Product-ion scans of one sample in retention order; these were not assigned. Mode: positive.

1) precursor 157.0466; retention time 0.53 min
{"m_z": [81.0708, 94.0279, 97.0042, 106.9899, 107.9460, 110.1097, 111.0801, 113.0199, 125.0029, 126.0168, 127.0472, 131.9751, 139.0726, 142.0516, 149.0114, 157.0459], "height": [9, 12, 12, 9, 9, 11, 14, 11, 19, 12, 11, 9, 13, 11, 19, 100]}

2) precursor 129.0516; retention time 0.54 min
{"m_z": [87.0436, 111.0424, 111.0624, 113.0353, 114.0260, 114.9776, 117.0491, 123.0302, 129.0524], "height": [4, 5, 9, 11, 18, 12, 8, 7, 100]}

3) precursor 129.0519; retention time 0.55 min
{"m_z": [83.0845, 87.0437, 105.0236, 107.0167, 111.0828, 113.0614, 114.0247, 120.9731, 121.0350, 129.0519], "height": [7, 9, 12, 8, 13, 7, 14, 5, 6, 100]}

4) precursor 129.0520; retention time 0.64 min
{"m_z": [86.9629, 100.0278, 105.0410, 115.0257, 115.0514, 127.0316, 129.0514], "height": [9, 13, 12, 7, 8, 9, 100]}

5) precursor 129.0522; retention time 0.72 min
{"m_z": [83.0854, 86.0593, 87.0415, 102.9664, 111.0414, 114.0257, 127.0338, 129.0524], "height": [16, 10, 13, 13, 12, 32, 15, 100]}

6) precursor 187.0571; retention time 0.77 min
{"m_z": [81.0731, 84.9593, 99.9362, 103.9961, 111.0837, 123.9447, 124.0378, 128.9825, 134.0410, 141.0894, 152.9870, 158.9962, 159.0218, 168.9566, 169.2003, 181.9485, 184.0220, 184.9726, 187.0570], "height": [11, 4, 8, 6, 7, 6, 6, 7, 11, 9, 9, 8, 5, 5, 5, 19, 11, 10, 100]}

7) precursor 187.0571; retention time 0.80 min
{"m_z": [80.9477, 80.9875, 85.0632, 91.0247, 101.9656, 112.0285, 117.9818, 118.0271, 119.0192, 119.9769, 122.0908, 133.0932, 136.9509, 140.9885, 143.0029, 143.0552, 163.1082, 163.1672, 169.1171, 179.9761, 183.0127, 187.0582], "height": [15, 4, 10, 13, 12, 9, 10, 17, 11, 33, 8, 13, 13, 13, 8, 4, 15, 4, 17, 9, 13, 100]}

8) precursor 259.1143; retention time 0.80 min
{"m_z": [85.0643, 87.0424, 89.0546, 95.0850, 123.0241, 152.9843, 154.9779, 173.1198, 180.9648, 181.0814, 183.1349, 184.0152, 184.1814, 189.0061, 199.1750, 202.0587, 203.0423, 207.0485, 214.0139, 215.0166, 223.1334, 223.2155, 225.0939, 226.0737, 234.9961, 248.0880, 257.1025, 259.1157], "height": [4, 5, 4, 4, 3, 3, 3, 4, 3, 4, 5, 5, 4, 3, 5, 4, 4, 4, 4, 5, 3, 3, 4, 4, 5, 4, 5, 100]}

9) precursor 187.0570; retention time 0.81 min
{"m_z": [97.0655, 112.0761, 118.9665, 121.0331, 123.1192, 130.0778, 133.0977, 134.9728, 142.9667, 142.9919, 146.9552, 153.0893, 159.9691, 163.9384, 163.9638, 176.9823, 181.9493, 181.9725, 183.0233, 187.0568], "height": [15, 7, 5, 13, 10, 5, 8, 6, 9, 7, 11, 7, 9, 8, 6, 8, 10, 9, 8, 100]}

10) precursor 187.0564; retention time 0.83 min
{"m_z": [82.0649, 83.0836, 84.9602, 89.9375, 95.0852, 113.9602, 123.1148, 125.0920, 126.0920, 127.0393, 127.0755, 129.0588, 141.1311, 142.9959, 143.9691, 145.9214, 151.1104, 158.9950, 160.7954, 161.1382, 163.9406, 169.1189, 171.0938, 179.0211, 181.9736, 182.9535, 187.0583], "height": [11, 10, 8, 11, 10, 10, 8, 12, 8, 12, 6, 14, 15, 10, 6, 16, 12, 9, 7, 9, 5, 11, 13, 9, 8, 16, 100]}

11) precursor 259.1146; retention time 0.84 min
{"m_z": [81.0321, 83.0515, 87.0425, 94.0633, 113.0662, 114.0803, 114.9825, 126.0309, 149.1293, 149.9807, 172.8631, 173.0057, 173.0776, 181.0416, 183.1001, 188.9881, 200.0141, 205.0821, 214.9676, 223.1708, 226.0142, 235.9955, 237.0998, 248.1383, 251.0401, 252.9594, 257.1034, 259.1164], "height": [4, 5, 7, 4, 3, 4, 2, 3, 4, 3, 3, 4, 5, 6, 6, 5, 3, 4, 4, 4, 5, 4, 2, 4, 4, 4, 4, 100]}

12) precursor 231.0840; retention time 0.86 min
{"m_z": [84.9587, 87.0452, 98.9675, 100.9864, 109.0322, 109.1023, 118.9449, 123.0768, 129.9690, 133.9563, 143.0293, 153.1165, 163.0226, 171.1387, 173.0743, 174.0130, 183.1284, 184.9323, 185.1071, 195.1371, 205.0720, 213.1411, 213.1633, 213.9282, 215.1378, 231.0820], "height": [9, 19, 10, 14, 7, 14, 7, 6, 13, 11, 10, 9, 7, 9, 13, 10, 12, 9, 6, 7, 6, 9, 9, 7, 6, 100]}

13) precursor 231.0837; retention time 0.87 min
{"m_z": [102.9682, 104.0774, 105.0387, 109.0988, 119.0007, 127.9818, 137.1009, 142.0687, 145.0850, 145.1188, 147.1209, 154.0797, 158.0348, 161.9758, 162.0137, 163.9708, 171.1449, 177.1634, 177.9642, 179.9761, 187.0918, 205.0376, 207.0587, 212.1666, 212.2030, 213.1558, 229.1053, 231.0822], "height": [5, 8, 9, 7, 8, 6, 6, 6, 5, 6, 5, 10, 6, 6, 10, 7, 11, 6, 9, 6, 5, 7, 5, 7, 6, 7, 7, 100]}

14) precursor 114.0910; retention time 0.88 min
{"m_z": [85.0636, 86.0710, 112.0270, 114.0891], "height": [8, 7, 9, 100]}

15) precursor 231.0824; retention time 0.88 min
{"m_z": [75.0530, 87.0343, 93.0664, 95.0837, 123.1170, 126.9424, 147.1140, 151.1470, 155.0697, 156.0788, 158.0277, 159.0226, 171.1400, 175.1249, 184.1672, 189.1181, 202.2198, 206.9817, 213.1873, 221.9496, 228.9970, 229.0748, 229.0982, 231.0819], "height": [7, 7, 8, 7, 8, 6, 3, 8, 6, 9, 8, 8, 12, 7, 7, 7, 6, 5, 7, 7, 9, 7, 4, 100]}

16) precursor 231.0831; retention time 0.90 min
{"m_z": [86.9284, 87.0449, 91.0267, 93.0676, 118.0432, 122.1039, 127.0389, 133.0831, 147.1130, 154.0347, 155.1035, 159.1177, 159.1349, 169.0000, 171.1354, 173.0501, 175.0590, 177.1702, 177.7973, 181.0391, 182.0460, 185.1542, 191.0210, 193.1410, 194.0955, 208.9768, 212.1637, 231.0834], "height": [6, 7, 8, 4, 5, 4, 8, 5, 5, 7, 5, 7, 5, 9, 6, 6, 7, 6, 8, 5, 8, 6, 5, 5, 5, 5, 10, 100]}

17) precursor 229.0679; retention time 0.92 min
{"m_z": [109.1089, 114.9714, 132.9590, 134.8850, 135.1144, 149.0551, 152.0122, 158.9040, 163.9395, 163.9632, 168.0100, 181.9467, 185.0773, 201.0639, 204.9657, 205.0331, 211.1752, 213.1419, 218.9606, 219.0493, 229.0696], "height": [20, 10, 14, 9, 6, 12, 11, 9, 10, 15, 9, 6, 11, 18, 9, 10, 12, 13, 9, 13, 100]}

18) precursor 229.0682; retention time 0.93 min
{"m_z": [81.0622, 109.0992, 119.0856, 119.9744, 123.1180, 136.0546, 149.0620, 151.0420, 164.9644, 165.1008, 181.0363, 187.0527, 193.0727, 196.9966, 199.0479, 208.0042, 213.1414, 229.0674], "height": [8, 17, 10, 4, 13, 7, 23, 11, 13, 8, 14, 5, 8, 11, 8, 9, 13, 100]}

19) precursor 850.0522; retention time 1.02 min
{"m_z": [175.9900, 185.9490, 227.9250, 236.9625, 243.9419, 245.9373, 247.9322, 248.9195, 269.9388, 297.9294, 317.9419, 320.9286, 358.9634, 390.2015, 408.7646, 411.9363, 431.9463, 485.0100, 543.9656, 563.9722, 583.9752, 675.9722, 676.9835, 807.9180, 808.0012, 809.0020, 810.0024, 850.0515], "height": [4, 6, 3, 3, 3, 22, 10, 4, 3, 3, 3, 3, 2, 3, 3, 3, 3, 3, 3, 4, 3, 9, 3, 4, 100, 18, 3, 17]}

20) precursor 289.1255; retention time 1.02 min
{"m_z": [79.0536, 85.0646, 90.9485, 107.0890, 133.0164, 134.9726, 137.0598, 140.9998, 149.0937, 171.1399, 179.9974, 180.9178, 181.0172, 199.1662, 203.0379, 206.0139, 213.0379, 213.1561, 223.0217, 227.2010, 270.2795, 287.1050, 287.1457, 287.2769, 289.1248], "height": [13, 14, 6, 15, 9, 7, 9, 5, 11, 17, 8, 10, 11, 9, 16, 9, 11, 12, 13, 100, 9, 24, 10, 6, 89]}

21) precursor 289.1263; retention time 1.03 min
{"m_z": [83.0873, 89.0612, 93.0691, 96.0897, 97.0999, 123.0792, 129.0500, 152.9377, 158.9713, 160.0903, 163.0268, 171.1427, 174.0450, 179.1467, 199.0063, 211.0723, 217.1977, 221.0738, 227.1655, 227.2013, 241.0628, 243.0756, 253.0529, 255.1103, 259.1008, 282.0974, 287.1111, 289.1248], "height": [11, 10, 13, 14, 8, 11, 9, 10, 7, 9, 11, 7, 12, 9, 9, 9, 7, 11, 9, 40, 11, 10, 9, 7, 12, 11, 23, 100]}

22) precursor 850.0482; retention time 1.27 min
{"m_z": [132.9969, 210.9194, 212.9133, 222.0002, 227.9223, 232.9214, 243.9427, 245.9359, 248.9241, 258.9530, 272.9756, 297.9300, 299.9243, 319.9409, 359.9456, 389.0021, 453.9237, 563.9662, 597.0189, 607.2523, 635.4514, 675.9885, 693.9818, 765.9490, 808.0021, 809.0032, 809.9966, 830.5892], "height": [2, 4, 3, 2, 3, 5, 3, 16, 2, 2, 2, 2, 5, 8, 5, 2, 3, 5, 3, 3, 2, 13, 4, 3, 100, 14, 3, 4]}

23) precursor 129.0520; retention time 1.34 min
{"m_z": [83.0881, 87.0433, 110.1022, 116.0057, 117.9743, 119.0315, 129.0526], "height": [6, 8, 6, 3, 7, 15, 100]}

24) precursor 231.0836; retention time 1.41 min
{"m_z": [99.9872, 107.0843, 151.0421, 181.0412, 204.0789, 206.9978, 209.1288, 209.1912, 222.1306, 231.0838], "height": [8, 6, 12, 2, 6, 8, 9, 2, 7, 100]}

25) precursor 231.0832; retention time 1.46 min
{"m_z": [77.0423, 85.0292, 95.0494, 124.1193, 151.1122, 157.0267, 158.0291, 171.1380, 182.9573, 185.9433, 187.0299, 202.0462, 209.0264, 215.0930, 218.1397, 231.0838], "height": [7, 9, 7, 8, 8, 7, 8, 10, 3, 9, 11, 8, 5, 9, 11, 100]}

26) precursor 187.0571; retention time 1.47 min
{"m_z": [99.0431, 121.0018, 125.9598, 131.9686, 135.9426, 139.0337, 141.0532, 147.1059, 150.0882, 150.9528, 151.0760, 153.0720, 153.0913, 156.9701, 158.1499, 163.0057, 163.9465, 174.9841, 181.9565, 187.0571], "height": [9, 11, 6, 15, 12, 14, 11, 7, 13, 11, 15, 11, 12, 4, 9, 8, 25, 9, 18, 100]}

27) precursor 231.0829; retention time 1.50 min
{"m_z": [89.0567, 95.0471, 125.0955, 131.9340, 142.9587, 145.0238, 159.0494, 171.1368, 184.9235, 197.1183, 209.0383, 231.0846], "height": [10, 8, 9, 3, 7, 5, 10, 16, 8, 11, 5, 100]}

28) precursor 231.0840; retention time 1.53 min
{"m_z": [84.9610, 97.1020, 101.9677, 119.0024, 120.9818, 140.9880, 171.1452, 187.1009, 187.1667, 231.0850], "height": [9, 7, 6, 7, 8, 8, 12, 9, 2, 100]}

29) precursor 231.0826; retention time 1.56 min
{"m_z": [84.9447, 122.0415, 132.1472, 163.0106, 187.9779, 189.0109, 200.0679, 209.1556, 212.1568, 219.0633, 221.0800, 231.0836], "height": [2, 8, 9, 5, 6, 6, 10, 7, 7, 11, 6, 100]}

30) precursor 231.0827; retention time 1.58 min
{"m_z": [88.9528, 89.0568, 141.0528, 177.1209, 193.1381, 231.0832], "height": [6, 8, 6, 9, 15, 100]}

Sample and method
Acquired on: maXis
Study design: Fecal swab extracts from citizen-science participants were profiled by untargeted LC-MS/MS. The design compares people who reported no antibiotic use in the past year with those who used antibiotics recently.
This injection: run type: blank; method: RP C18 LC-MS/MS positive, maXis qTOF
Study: AMG 500 antibiotics 09222016
